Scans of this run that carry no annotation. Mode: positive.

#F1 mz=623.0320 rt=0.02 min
623.0324 , 946 | 559.0112 , 53 | 558.0157 , 349 | 541.0062 , 115 | 540.0059 , 999 | 478.9832 , 53 | 477.9905 , 396 | 475.9929 , 255 | 457.9840 , 78 | 455.9864 , 195 | 415.9714 , 151 | 413.9763 , 178 | 393.9677 , 236 | 373.9625 , 68 | 351.9599 , 102 | 331.9551 , 104 | 290.9275 , 72 | 289.9439 , 74.

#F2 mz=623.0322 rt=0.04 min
623.0319 , 912 | 559.0194 , 50 | 558.0164 , 309 | 541.0056 , 111 | 540.0064 , 999 | 477.9893 , 391 | 475.9962 , 205 | 457.9833 , 52 | 455.9844 , 181 | 415.9713 , 165 | 413.9774 , 159 | 393.9717 , 238 | 353.9539 , 50 | 351.9604 , 94 | 331.9523 , 125 | 290.9265 , 50 | 289.9437 , 77 | 287.9498 , 58.

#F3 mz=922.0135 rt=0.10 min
922.0104 , 999 | 789.9904 , 68 | 644.0014 , 47.

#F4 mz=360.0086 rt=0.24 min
344.8734 , 53 | 268.9532 , 175 | 252.9717 , 47 | 252.9395 , 64 | 251.9235 , 50 | 250.9376 , 999 | 242.9519 , 64 | 240.9666 , 63 | 234.9581 , 157 | 232.9250 , 140 | 224.9315 , 184 | 222.9502 , 185 | 220.9365 , 55 | 214.9180 , 247 | 206.9560 , 53 | 204.9339 , 80 | 194.9489 , 173 | 186.9225 , 61.

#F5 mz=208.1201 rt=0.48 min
208.1217 , 999 | 193.1021 , 33 | 193.0719 , 48 | 192.0558 , 49 | 184.9904 , 32 | 181.0739 , 174 | 180.0841 , 66 | 167.0931 , 39 | 164.9895 , 33 | 164.0692 , 47 | 163.0525 , 33 | 157.0800 , 31 | 156.0751 , 193 | 153.0797 , 34 | 153.0137 , 31 | 151.0095 , 40 | 139.0665 , 46 | 138.0680 , 388.

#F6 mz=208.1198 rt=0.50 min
208.1207 , 999 | 196.0623 , 71 | 193.0964 , 55 | 182.0475 , 45 | 181.0714 , 231 | 181.0365 , 55 | 178.0856 , 39 | 178.0407 , 38 | 175.0943 , 76 | 165.0797 , 72 | 164.0661 , 83 | 163.0657 , 44 | 156.0767 , 187 | 153.0937 , 39 | 138.0687 , 591 | 121.0725 , 83 | 114.9284 , 36 | 98.0476 , 36.

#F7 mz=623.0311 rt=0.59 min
623.0317 , 999 | 558.0148 , 296 | 541.0099 , 127 | 540.0058 , 998 | 478.9940 , 59 | 477.9858 , 392 | 475.9947 , 256 | 457.9869 , 64 | 455.9850 , 206 | 415.9683 , 120 | 413.9732 , 170 | 395.9643 , 62 | 393.9699 , 268 | 353.9585 , 73 | 351.9605 , 99 | 331.9532 , 121 | 291.9418 , 51 | 289.9412 , 104.

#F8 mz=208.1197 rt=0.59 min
208.1200 , 999 | 196.0558 , 23 | 193.0988 , 72 | 192.0871 , 39 | 181.0737 , 198 | 178.0705 , 50 | 175.0900 , 32 | 167.0943 , 27 | 165.1169 , 24 | 164.0713 , 70 | 163.0624 , 50 | 156.0775 , 96 | 153.0808 , 19 | 150.0905 , 59 | 139.0688 , 66 | 138.0681 , 724 | 110.0740 , 38 | 98.9665 , 19.

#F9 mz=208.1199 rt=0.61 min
208.1195 , 999 | 196.0614 , 66 | 193.0953 , 97 | 193.0646 , 26 | 192.0934 , 62 | 190.1121 , 29 | 182.0410 , 23 | 181.0743 , 145 | 179.0804 , 24 | 178.0789 , 28 | 165.0793 , 35 | 164.0716 , 54 | 163.0613 , 32 | 156.0777 , 163 | 151.0971 , 20 | 150.0916 , 30 | 139.0664 , 57 | 138.0684 , 629.

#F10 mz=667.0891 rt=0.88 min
624.0475 , 51 | 623.0301 , 255 | 622.9146 , 60 | 622.0292 , 999 | 621.9440 , 112 | 621.8872 , 69 | 602.0185 , 86 | 558.0198 , 52 | 557.9699 , 67 | 539.9929 , 115 | 466.8968 , 52.

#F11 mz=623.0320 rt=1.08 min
623.0326 , 863 | 558.0185 , 333 | 541.0086 , 128 | 540.0080 , 999 | 478.9898 , 54 | 477.9893 , 403 | 475.9918 , 209 | 457.9788 , 86 | 455.9882 , 211 | 415.9725 , 166 | 413.9777 , 153 | 393.9681 , 207 | 353.9563 , 58 | 351.9598 , 98 | 331.9552 , 140 | 329.9563 , 51 | 291.9370 , 55 | 289.9456 , 87.

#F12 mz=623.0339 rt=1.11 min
623.0311 , 824 | 558.0139 , 315 | 541.0113 , 116 | 540.0063 , 999 | 477.9884 , 379 | 475.9944 , 273 | 457.9846 , 62 | 455.9856 , 202 | 415.9741 , 139 | 413.9760 , 146 | 395.9669 , 50 | 393.9685 , 231 | 353.9549 , 51 | 351.9576 , 126 | 331.9520 , 163 | 291.9405 , 44 | 289.9436 , 79 | 287.9486 , 57.

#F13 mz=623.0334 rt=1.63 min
623.0323 , 854 | 558.0161 , 354 | 541.0038 , 106 | 540.0056 , 999 | 478.9783 , 52 | 477.9892 , 389 | 475.9904 , 211 | 457.9821 , 52 | 455.9901 , 189 | 415.9763 , 124 | 413.9765 , 171 | 393.9702 , 241 | 351.9627 , 92 | 333.9469 , 56 | 331.9555 , 113 | 290.9284 , 58 | 289.9415 , 71 | 287.9472 , 55.

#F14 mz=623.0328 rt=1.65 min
623.0327 , 965 | 559.0192 , 51 | 558.0176 , 333 | 541.0093 , 142 | 540.0068 , 999 | 477.9894 , 407 | 475.9918 , 270 | 457.9829 , 61 | 455.9877 , 195 | 415.9688 , 145 | 413.9773 , 183 | 395.9669 , 54 | 393.9697 , 268 | 373.9656 , 58 | 351.9587 , 93 | 331.9549 , 154 | 289.9411 , 70 | 287.9488 , 55.

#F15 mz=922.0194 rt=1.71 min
922.0178 , 999 | 622.0363 , 112 | 518.5941 , 51 | 513.9327 , 55 | 301.1425 , 61 | 227.8993 , 44.

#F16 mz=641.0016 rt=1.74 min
641.0036 , 115 | 621.9875 , 56 | 604.0356 , 87 | 603.0260 , 144 | 602.0261 , 999 | 601.9025 , 80 | 582.0111 , 89 | 539.9907 , 88 | 527.9294 , 68 | 520.0093 , 53 | 479.9948 , 54 | 477.9989 , 64.

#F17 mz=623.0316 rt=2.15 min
623.0305 , 999 | 558.0182 , 350 | 541.0083 , 131 | 540.0065 , 997 | 478.9804 , 65 | 477.9896 , 390 | 475.9906 , 271 | 457.9798 , 80 | 455.9877 , 225 | 415.9715 , 195 | 413.9756 , 161 | 395.9640 , 48 | 393.9686 , 268 | 353.9596 , 59 | 351.9621 , 119 | 331.9518 , 136 | 291.9376 , 75 | 289.9468 , 76.

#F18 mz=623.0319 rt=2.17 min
623.0325 , 910 | 558.0152 , 308 | 541.0070 , 123 | 540.0061 , 999 | 477.9881 , 343 | 475.9926 , 216 | 457.9845 , 65 | 455.9847 , 193 | 415.9732 , 142 | 413.9736 , 88 | 393.9707 , 210 | 373.9642 , 54 | 353.9541 , 60 | 351.9603 , 112 | 331.9544 , 125 | 289.9381 , 55 | 287.9497 , 55 | 269.9391 , 52.

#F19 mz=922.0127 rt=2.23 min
922.0197 , 999 | 789.9919 , 77 | 389.1168 , 61.

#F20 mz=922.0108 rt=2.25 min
922.0010 , 999 | 799.9565 , 58 | 411.0185 , 54 | 243.0350 , 62.

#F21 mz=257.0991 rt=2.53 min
257.0981 , 999 | 231.0755 , 139 | 223.0288 , 141 | 218.9288 , 175 | 214.1477 , 139 | 213.0828 , 204 | 212.2362 , 168 | 201.0529 , 137 | 196.1294 , 137 | 161.0561 , 208 | 159.0883 , 168 | 150.1306 , 191 | 147.1186 , 175 | 137.0598 , 145 | 111.0232 , 183.

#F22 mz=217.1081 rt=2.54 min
202.0219 , 35 | 172.0307 , 45 | 155.0674 , 66 | 150.0829 , 61 | 145.0529 , 40 | 144.0460 , 999 | 144.0186 , 105 | 132.0491 , 35 | 116.0516 , 117 | 113.0716 , 42 | 111.0466 , 70.

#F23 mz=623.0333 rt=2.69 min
623.0297 , 933 | 558.0173 , 345 | 541.0054 , 116 | 540.0060 , 999 | 477.9914 , 396 | 475.9941 , 221 | 457.9806 , 55 | 455.9867 , 191 | 415.9698 , 132 | 413.9738 , 142 | 393.9705 , 252 | 391.9774 , 56 | 353.9591 , 55 | 351.9601 , 94 | 333.9530 , 55 | 331.9547 , 120 | 290.9257 , 50 | 289.9395 , 68.

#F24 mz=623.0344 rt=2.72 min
623.0338 , 868 | 558.0140 , 278 | 541.0074 , 108 | 540.0074 , 999 | 477.9899 , 402 | 475.9910 , 207 | 457.9773 , 46 | 455.9865 , 182 | 415.9700 , 147 | 413.9737 , 147 | 395.9682 , 40 | 393.9681 , 220 | 353.9575 , 47 | 351.9611 , 69 | 333.9497 , 41 | 331.9512 , 114 | 309.9531 , 40 | 289.9452 , 82.

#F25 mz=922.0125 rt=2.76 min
922.0197 , 999 | 758.7047 , 44 | 466.0949 , 51 | 459.1014 , 50 | 458.9638 , 50 | 443.0779 , 44 | 339.1823 , 53 | 301.0687 , 128 | 299.0501 , 44.

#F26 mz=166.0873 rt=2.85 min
139.0597 , 73 | 138.0574 , 999 | 138.0255 , 135 | 121.0253 , 66 | 120.0482 , 47 | 110.0629 , 110 | 107.0434 , 52 | 104.0240 , 44 | 95.0713 , 42.

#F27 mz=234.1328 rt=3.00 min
232.1557 , 60 | 229.0956 , 66 | 217.1039 , 285 | 212.0433 , 48 | 188.0736 , 51 | 177.0488 , 52 | 173.0822 , 500 | 163.0307 , 101 | 156.0761 , 70 | 155.0719 , 999 | 137.0620 , 66 | 137.0068 , 43 | 130.0598 , 82 | 129.0591 , 80 | 127.0732 , 62 | 111.0464 , 417 | 105.0364 , 46 | 101.0627 , 76.

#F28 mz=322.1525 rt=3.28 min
315.0242 , 82 | 250.9542 , 59 | 233.0897 , 93 | 231.0573 , 107 | 219.0846 , 62 | 211.0824 , 62 | 183.0306 , 62 | 179.0941 , 99 | 179.0776 , 59 | 178.0860 , 999 | 177.0055 , 82 | 167.0789 , 62 | 159.1208 , 57 | 150.0585 , 217 | 149.0271 , 69 | 147.0757 , 61 | 145.0980 , 60 | 123.0907 , 56.

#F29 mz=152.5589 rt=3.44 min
139.0057 , 999 | 106.0733 , 339.

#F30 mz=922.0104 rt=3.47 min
922.0060 , 999 | 602.1875 , 66 | 531.1559 , 57 | 467.0767 , 78 | 405.1358 , 56 | 395.2521 , 61 | 347.1461 , 55 | 343.0811 , 55 | 301.1133 , 70 | 104.1164 , 55.

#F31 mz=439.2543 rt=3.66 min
437.2594 , 94 | 437.2179 , 106 | 437.1765 , 94 | 419.2018 , 87 | 326.1892 , 127 | 324.2190 , 119 | 318.1505 , 92 | 251.1426 , 85 | 229.1572 , 175 | 227.1104 , 79 | 211.1463 , 999 | 185.1572 , 84 | 183.1490 , 260 | 181.1095 , 89 | 161.1051 , 97 | 155.0758 , 84 | 123.0644 , 85 | 116.0730 , 88.

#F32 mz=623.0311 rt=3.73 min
623.0308 , 904 | 558.0166 , 287 | 541.0117 , 129 | 540.0054 , 999 | 478.9865 , 53 | 477.9899 , 399 | 475.9954 , 226 | 457.9869 , 56 | 455.9855 , 179 | 415.9727 , 133 | 413.9781 , 160 | 395.9669 , 54 | 393.9706 , 232 | 373.9598 , 56 | 351.9585 , 107 | 331.9521 , 128 | 291.9416 , 53 | 287.9493 , 48.

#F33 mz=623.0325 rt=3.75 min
623.0333 , 870 | 558.0190 , 372 | 541.0150 , 138 | 540.0051 , 999 | 478.9870 , 72 | 477.9884 , 390 | 475.9921 , 243 | 457.9834 , 82 | 455.9882 , 216 | 415.9690 , 123 | 413.9775 , 177 | 395.9626 , 58 | 393.9683 , 241 | 353.9590 , 59 | 351.9612 , 103 | 331.9522 , 158 | 289.9438 , 81 | 269.9419 , 63.

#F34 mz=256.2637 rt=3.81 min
256.2627 , 999 | 242.0364 , 55 | 241.0918 , 36 | 230.0862 , 75 | 229.1107 , 68 | 228.1022 , 377 | 212.0882 , 42 | 211.0778 , 43 | 195.0727 , 44 | 194.1035 , 36 | 184.1311 , 49 | 169.1063 , 37 | 140.1002 , 33 | 139.0854 , 34 | 120.0780 , 44 | 112.1156 , 48 | 102.1037 , 36 | 97.0731 , 49.

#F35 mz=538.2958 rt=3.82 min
536.2661 , 96 | 484.2484 , 165 | 463.2589 , 97 | 420.3159 , 95 | 402.3055 , 123 | 401.3012 , 401 | 401.2528 , 112 | 384.2959 , 561 | 383.2918 , 999 | 366.2725 , 124 | 365.2842 , 300 | 270.1898 , 136 | 252.1765 , 136 | 251.1792 , 415 | 197.1283 , 108 | 177.1117 , 244 | 148.0053 , 482 | 133.0872 , 520.

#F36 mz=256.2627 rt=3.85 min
256.2620 , 999 | 242.0410 , 46 | 230.0869 , 72 | 229.1010 , 110 | 228.1042 , 628 | 228.0380 , 35 | 214.0885 , 37 | 213.0669 , 34 | 212.0739 , 90 | 186.0505 , 44 | 185.1344 , 38 | 185.0557 , 48 | 182.0972 , 56 | 181.1271 , 37 | 180.0471 , 38 | 166.0575 , 58 | 153.0899 , 34 | 107.0871 , 36.

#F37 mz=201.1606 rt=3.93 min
199.1122 , 76 | 199.0378 , 51 | 195.1140 , 50 | 186.0340 , 81 | 178.0756 , 69 | 175.0830 , 61 | 175.0557 , 103 | 174.0952 , 286 | 174.0562 , 999 | 174.0045 , 132 | 159.0529 , 64 | 142.0795 , 84 | 134.0451 , 72 | 130.0653 , 84 | 128.0446 , 77 | 127.0654 , 50 | 115.0596 , 101 | 114.1336 , 88.

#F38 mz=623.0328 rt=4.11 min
623.0313 , 997 | 558.0156 , 319 | 541.0095 , 108 | 540.0059 , 999 | 478.9852 , 55 | 477.9893 , 370 | 475.9931 , 212 | 457.9799 , 66 | 455.9863 , 184 | 415.9710 , 128 | 413.9775 , 137 | 395.9686 , 48 | 393.9691 , 219 | 353.9548 , 45 | 351.9597 , 90 | 331.9536 , 124 | 289.9419 , 66 | 125.9941 , 43.

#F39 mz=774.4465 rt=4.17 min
517.3008 , 35 | 516.2971 , 105 | 500.2881 , 31 | 499.2896 , 95 | 498.2874 , 275 | 482.2780 , 46 | 481.2782 , 146 | 480.2759 , 464 | 464.2685 , 97 | 463.2685 , 303 | 462.2648 , 999 | 338.2549 , 39 | 337.2509 , 179 | 319.2426 , 27.

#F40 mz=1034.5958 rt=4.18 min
1032.5981 , 28 | 1031.5951 , 42 | 517.2996 , 36 | 516.2974 , 123 | 500.2894 , 32 | 499.2895 , 104 | 498.2864 , 308 | 482.2770 , 48 | 481.2793 , 166 | 480.2758 , 505 | 465.2689 , 23 | 464.2663 , 99 | 463.2692 , 317 | 462.2655 , 999 | 338.2549 , 39 | 337.2508 , 138 | 319.2427 , 21.

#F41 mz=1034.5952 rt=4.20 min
517.3030 , 43 | 516.2980 , 107 | 500.2865 , 36 | 499.2885 , 91 | 498.2866 , 288 | 482.2766 , 50 | 481.2798 , 170 | 480.2752 , 463 | 465.2680 , 27 | 464.2682 , 95 | 463.2690 , 331 | 462.2656 , 999 | 437.3216 , 29 | 338.2523 , 53 | 337.2513 , 158 | 319.2407 , 27.

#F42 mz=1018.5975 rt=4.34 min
500.3030 , 42 | 483.2864 , 60 | 482.2930 , 150 | 480.2826 , 22 | 467.2843 , 25 | 466.2793 , 101 | 465.2845 , 329 | 464.2804 , 999 | 462.2657 , 33 | 415.3184 , 34 | 403.3192 , 33 | 397.3143 , 23 | 385.3091 , 38 | 339.2659 , 23.

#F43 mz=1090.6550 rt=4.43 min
559.3487 , 52 | 558.3438 , 167 | 556.3295 , 24 | 542.3361 , 30 | 541.3378 , 103 | 540.3337 , 318 | 524.3261 , 62 | 523.3265 , 214 | 522.3231 , 656 | 520.3065 , 44 | 506.3151 , 93 | 505.3158 , 314 | 504.3124 , 999 | 502.2968 , 51 | 379.2975 , 37.

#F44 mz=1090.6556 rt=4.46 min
559.3499 , 48 | 558.3427 , 155 | 557.3355 , 78 | 556.3294 , 250 | 541.3332 , 89 | 540.3314 , 275 | 539.3215 , 139 | 538.3186 , 370 | 524.3238 , 55 | 523.3268 , 202 | 522.3218 , 610 | 521.3110 , 175 | 520.3071 , 572 | 506.3129 , 80 | 505.3148 , 290 | 504.3116 , 918 | 503.3014 , 356 | 502.2974 , 999.

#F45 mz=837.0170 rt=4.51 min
559.3475 , 31 | 558.3436 , 84 | 556.3286 , 26 | 541.3382 , 63 | 540.3338 , 196 | 538.3179 , 48 | 524.3258 , 59 | 523.3271 , 191 | 522.3226 , 585 | 521.3099 , 28 | 520.3076 , 79 | 507.3142 , 25 | 506.3164 , 99 | 505.3155 , 330 | 504.3122 , 999 | 503.2999 , 52 | 502.2977 , 166 | 379.2987 , 48.

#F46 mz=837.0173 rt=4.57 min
559.3499 , 28 | 558.3437 , 88 | 556.3281 , 30 | 541.3349 , 68 | 540.3337 , 200 | 539.3261 , 21 | 538.3196 , 61 | 524.3243 , 60 | 523.3260 , 191 | 522.3223 , 604 | 521.3100 , 35 | 520.3074 , 114 | 506.3147 , 95 | 505.3163 , 340 | 504.3123 , 999 | 503.3017 , 77 | 502.2970 , 217 | 379.2976 , 61.

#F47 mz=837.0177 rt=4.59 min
559.3450 , 24 | 558.3447 , 74 | 556.3289 , 27 | 541.3362 , 60 | 540.3326 , 200 | 538.3178 , 63 | 524.3243 , 61 | 523.3257 , 196 | 522.3224 , 571 | 521.3126 , 35 | 520.3086 , 99 | 506.3162 , 97 | 505.3161 , 318 | 504.3118 , 999 | 503.3013 , 66 | 502.2967 , 203 | 379.2976 , 57.

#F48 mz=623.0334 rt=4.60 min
623.0311 , 917 | 558.0166 , 307 | 541.0115 , 122 | 540.0054 , 999 | 477.9892 , 359 | 475.9931 , 203 | 457.9822 , 66 | 455.9858 , 192 | 415.9727 , 140 | 413.9762 , 153 | 393.9693 , 195 | 373.9601 , 54 | 351.9583 , 82 | 331.9533 , 95 | 290.9302 , 46 | 289.9435 , 70 | 287.9482 , 47 | 269.9390 , 52.

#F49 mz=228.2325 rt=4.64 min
228.2330 , 999 | 213.0681 , 40 | 213.0304 , 10 | 212.0669 , 246 | 211.0593 , 60 | 198.0449 , 17 | 197.0413 , 45 | 179.0858 , 6 | 142.1630 , 18 | 122.1000 , 6 | 111.0520 , 5 | 107.0885 , 9 | 105.0774 , 5 | 102.0920 , 24 | 102.0690 , 5.

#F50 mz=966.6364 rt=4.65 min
558.3483 , 33 | 540.3330 , 77 | 539.3275 , 29 | 538.3168 , 58 | 524.3208 , 47 | 523.3256 , 140 | 522.3234 , 469 | 521.3095 , 61 | 520.3066 , 185 | 506.3125 , 100 | 505.3158 , 355 | 504.3121 , 999 | 503.2997 , 190 | 502.2969 , 500 | 379.2964 , 74 | 377.2855 , 23 | 255.2094 , 26 | 253.1938 , 32.

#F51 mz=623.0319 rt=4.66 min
623.0316 , 967 | 559.0137 , 42 | 558.0182 , 314 | 541.0131 , 110 | 540.0050 , 999 | 478.9882 , 46 | 477.9900 , 362 | 475.9956 , 181 | 457.9835 , 65 | 455.9878 , 159 | 415.9699 , 119 | 413.9758 , 119 | 395.9666 , 40 | 393.9716 , 213 | 351.9599 , 79 | 331.9542 , 111 | 289.9431 , 59 | 287.9483 , 46.

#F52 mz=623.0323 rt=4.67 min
623.0312 , 990 | 559.0203 , 50 | 558.0173 , 348 | 541.0123 , 132 | 540.0056 , 999 | 478.9844 , 52 | 477.9883 , 431 | 475.9932 , 260 | 457.9820 , 82 | 455.9866 , 215 | 415.9727 , 170 | 413.9773 , 145 | 393.9706 , 271 | 353.9548 , 49 | 351.9614 , 102 | 331.9532 , 118 | 291.9410 , 53 | 289.9417 , 68.

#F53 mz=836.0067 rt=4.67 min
559.3516 , 28 | 558.3417 , 80 | 556.3291 , 35 | 542.3342 , 25 | 541.3384 , 67 | 540.3345 , 202 | 538.3198 , 64 | 524.3260 , 61 | 523.3270 , 212 | 522.3228 , 639 | 521.3116 , 30 | 520.3104 , 103 | 506.3140 , 97 | 505.3164 , 326 | 504.3123 , 999 | 503.3011 , 83 | 502.2976 , 219 | 379.2979 , 57.

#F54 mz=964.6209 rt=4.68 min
541.3254 , 36 | 540.3341 , 67 | 538.3166 , 98 | 523.3251 , 118 | 522.3232 , 451 | 521.3069 , 98 | 520.3076 , 282 | 520.2426 , 36 | 506.3197 , 110 | 505.3164 , 330 | 504.3103 , 999 | 503.2986 , 215 | 502.2986 , 672 | 405.1930 , 33 | 379.2998 , 92 | 377.2823 , 32 | 255.2114 , 32 | 253.1970 , 57.

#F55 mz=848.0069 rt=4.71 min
582.3304 , 113 | 581.3292 , 275 | 580.3275 , 999 | 579.3174 , 176 | 578.3110 , 497 | 562.3121 , 171 | 560.3011 , 128 | 544.3076 , 89 | 540.3340 , 160 | 538.3190 , 87 | 523.3254 , 198 | 522.3222 , 526 | 520.3079 , 177 | 506.3160 , 100 | 505.3131 , 278 | 504.3125 , 777 | 503.2998 , 151 | 502.2955 , 330.

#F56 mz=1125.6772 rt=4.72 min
581.3308 , 335 | 580.3269 , 968 | 579.3149 , 231 | 578.3138 , 594 | 558.3463 , 415 | 556.3270 , 334 | 552.3295 , 138 | 541.3364 , 209 | 540.3338 , 716 | 539.3256 , 139 | 538.3177 , 356 | 534.3275 , 146 | 523.3269 , 317 | 522.3237 , 999 | 520.3069 , 318 | 505.3173 , 265 | 504.3121 , 744 | 502.2990 , 414.

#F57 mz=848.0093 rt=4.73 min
581.3320 , 350 | 580.3264 , 999 | 579.3132 , 168 | 578.3126 , 480 | 562.3171 , 225 | 560.3045 , 128 | 544.3046 , 125 | 540.3318 , 165 | 538.3187 , 107 | 524.3239 , 92 | 523.3284 , 202 | 522.3231 , 487 | 520.3102 , 215 | 506.3098 , 86 | 505.3153 , 313 | 504.3129 , 859 | 503.3033 , 131 | 502.2983 , 410.

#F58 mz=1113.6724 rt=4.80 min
558.3441 , 103 | 557.3324 , 50 | 556.3293 , 137 | 541.3361 , 76 | 540.3326 , 272 | 539.3229 , 88 | 538.3181 , 287 | 524.3253 , 59 | 523.3262 , 225 | 522.3229 , 753 | 521.3105 , 157 | 520.3082 , 483 | 506.3162 , 81 | 505.3156 , 296 | 504.3118 , 999 | 503.3015 , 274 | 502.2977 , 861 | 379.2970 , 45.

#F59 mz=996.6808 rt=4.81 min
558.3434 , 69 | 556.3292 , 86 | 541.3303 , 50 | 540.3329 , 172 | 539.3217 , 64 | 538.3190 , 204 | 524.3239 , 58 | 523.3254 , 196 | 522.3226 , 607 | 521.3115 , 154 | 520.3079 , 450 | 506.3134 , 84 | 505.3157 , 322 | 504.3123 , 999 | 503.3004 , 289 | 502.2965 , 889 | 379.2979 , 64 | 253.1950 , 52.

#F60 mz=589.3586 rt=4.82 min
572.3434 , 169 | 571.3574 , 193 | 538.2866 , 170 | 377.2292 , 241 | 289.1779 , 750 | 262.1135 , 159 | 246.1544 , 292 | 245.1549 , 999 | 230.2447 , 182 | 228.1487 , 212 | 227.1470 , 527 | 212.1246 , 309 | 189.0929 , 270 | 187.1124 , 478 | 161.0992 , 867 | 143.1086 , 276 | 133.0852 , 163 | 121.0669 , 283.

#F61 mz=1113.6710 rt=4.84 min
558.3430 , 109 | 557.3307 , 50 | 556.3270 , 171 | 541.3344 , 80 | 540.3330 , 274 | 539.3215 , 105 | 538.3179 , 350 | 524.3249 , 64 | 523.3260 , 223 | 522.3220 , 764 | 521.3101 , 185 | 520.3080 , 604 | 506.3141 , 82 | 505.3154 , 299 | 504.3120 , 985 | 503.3002 , 330 | 502.2967 , 999 | 379.2975 , 38.

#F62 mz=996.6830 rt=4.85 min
556.3297 , 66 | 540.3307 , 114 | 538.3180 , 179 | 524.3307 , 90 | 523.3255 , 174 | 522.3216 , 519 | 521.3111 , 163 | 520.3119 , 467 | 505.3153 , 246 | 504.3114 , 801 | 503.3037 , 317 | 502.2971 , 999 | 429.3351 , 71 | 417.3010 , 61 | 411.3212 , 71 | 399.2843 , 90 | 379.2986 , 69 | 253.1955 , 74.

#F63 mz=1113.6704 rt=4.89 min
558.3433 , 57 | 557.3305 , 53 | 556.3290 , 148 | 541.3366 , 57 | 540.3311 , 183 | 539.3209 , 98 | 538.3182 , 311 | 524.3268 , 31 | 523.3259 , 154 | 522.3224 , 472 | 521.3098 , 191 | 520.3079 , 599 | 506.3148 , 44 | 505.3156 , 166 | 504.3112 , 549 | 503.3010 , 345 | 502.2975 , 999 | 253.1936 , 48.

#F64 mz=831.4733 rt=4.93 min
831.4712 , 999 | 516.3035 , 44 | 504.3158 , 38 | 502.2981 , 66 | 426.3193 , 42 | 391.2791 , 34 | 387.2861 , 49 | 374.2766 , 33 | 373.2705 , 180 | 371.2514 , 33 | 369.2795 , 47 | 367.2255 , 36 | 356.2686 , 40 | 355.2597 , 218 | 355.1865 , 33 | 353.2497 , 38 | 311.2391 , 35 | 253.1923 , 38.

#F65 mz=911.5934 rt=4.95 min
469.2797 , 55 | 468.2840 , 181 | 467.2807 , 639 | 450.2762 , 76 | 449.2704 , 244 | 405.3339 , 43 | 388.3280 , 158 | 387.3235 , 651 | 374.2747 , 190 | 373.2715 , 747 | 370.3168 , 168 | 369.3134 , 590 | 357.2679 , 36 | 356.2644 , 264 | 355.2618 , 999 | 352.3066 , 69 | 351.3025 , 232 | 337.2491 , 42.

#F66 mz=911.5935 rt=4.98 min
469.2810 , 67 | 468.2845 , 207 | 467.2806 , 678 | 450.2747 , 63 | 449.2719 , 210 | 389.3305 , 43 | 388.3276 , 249 | 387.3243 , 906 | 374.2767 , 176 | 373.2720 , 696 | 370.3175 , 119 | 369.3145 , 491 | 356.2644 , 241 | 355.2617 , 999 | 352.3085 , 52 | 351.3027 , 195 | 337.2544 , 45 | 209.0486 , 64.

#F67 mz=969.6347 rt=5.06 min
468.2838 , 39 | 467.2818 , 146 | 450.2738 , 41 | 449.3250 , 64 | 449.2721 , 142 | 432.3174 , 205 | 431.3131 , 744 | 415.3086 , 49 | 414.3066 , 300 | 413.3029 , 999 | 395.2934 , 82 | 387.3240 , 86 | 370.3163 , 50 | 369.3134 , 173 | 352.3062 , 36 | 351.3023 , 118 | 253.1940 , 66 | 157.0874 , 69.

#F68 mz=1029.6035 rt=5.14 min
515.3050 , 41 | 497.2921 , 44 | 481.2897 , 162 | 480.2847 , 300 | 479.2807 , 999 | 463.2727 , 79 | 462.2745 , 271 | 461.2700 , 918 | 402.3439 , 77 | 401.3391 , 341 | 400.3268 , 100 | 399.3237 , 333 | 381.3136 , 107 | 273.2197 , 94 | 271.2055 , 119 | 255.2098 , 109 | 253.1955 , 145 | 109.1044 , 75.

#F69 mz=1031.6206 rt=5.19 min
517.3165 , 57 | 504.3140 , 42 | 499.3076 , 48 | 483.2983 , 64 | 482.3001 , 269 | 481.2967 , 999 | 480.2846 , 60 | 479.2816 , 191 | 465.2904 , 47 | 464.2899 , 232 | 463.2855 , 770 | 462.2749 , 47 | 461.2726 , 162 | 402.3434 , 165 | 401.3394 , 601 | 399.3244 , 46 | 383.3292 , 54 | 255.2106 , 24.

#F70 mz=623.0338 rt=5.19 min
623.0316 , 999 | 559.0204 , 40 | 558.0179 , 295 | 541.0080 , 126 | 540.0059 , 951 | 477.9886 , 375 | 475.9952 , 234 | 457.9834 , 62 | 455.9878 , 203 | 415.9723 , 142 | 413.9770 , 132 | 393.9691 , 198 | 353.9524 , 46 | 351.9609 , 82 | 333.9515 , 50 | 331.9553 , 112 | 329.9575 , 40 | 289.9412 , 66.

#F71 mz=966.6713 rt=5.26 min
482.2990 , 56 | 481.2976 , 171 | 464.2903 , 60 | 463.2870 , 180 | 450.3570 , 80 | 433.3496 , 40 | 432.3468 , 148 | 416.3424 , 45 | 415.3380 , 285 | 414.3346 , 999 | 413.3221 , 68 | 412.3198 , 207 | 398.3300 , 46 | 397.3278 , 267 | 396.3239 , 888 | 395.3121 , 52 | 394.3087 , 178 | 379.2977 , 125.

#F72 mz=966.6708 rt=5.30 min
482.2997 , 103 | 481.2984 , 221 | 464.2890 , 105 | 463.2850 , 287 | 448.3318 , 69 | 447.3087 , 111 | 431.3325 , 65 | 430.3267 , 151 | 415.3369 , 95 | 414.3326 , 359 | 413.3201 , 354 | 412.3189 , 999 | 411.2877 , 87 | 397.3263 , 87 | 396.3239 , 309 | 395.3096 , 238 | 394.3084 , 745 | 253.1931 , 73.

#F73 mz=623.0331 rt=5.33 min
623.0316 , 989 | 558.0164 , 323 | 541.0102 , 123 | 540.0049 , 999 | 478.9829 , 48 | 477.9880 , 367 | 475.9926 , 226 | 457.9846 , 58 | 455.9857 , 169 | 415.9705 , 122 | 413.9766 , 122 | 393.9696 , 202 | 353.9557 , 48 | 351.9600 , 87 | 331.9529 , 128 | 289.9410 , 62 | 287.9467 , 49 | 269.9377 , 46.

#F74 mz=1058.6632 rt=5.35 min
540.3107 , 36 | 539.2996 , 97 | 525.3408 , 32 | 524.3396 , 113 | 523.3286 , 39 | 522.3242 , 100 | 508.3298 , 86 | 507.3320 , 330 | 506.3273 , 999 | 505.3149 , 243 | 504.3123 , 736 | 481.2957 , 43 | 463.2850 , 29 | 460.3439 , 41 | 459.3453 , 130 | 441.3305 , 48 | 381.3142 , 22.

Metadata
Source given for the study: animalia
Acquired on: maXis
Preparation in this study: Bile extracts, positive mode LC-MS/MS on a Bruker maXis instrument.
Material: bile
Method: positive mode LC-MS/MS, maXis
Dataset: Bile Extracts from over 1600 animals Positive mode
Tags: Bile Acids, Animals, Bile Salts
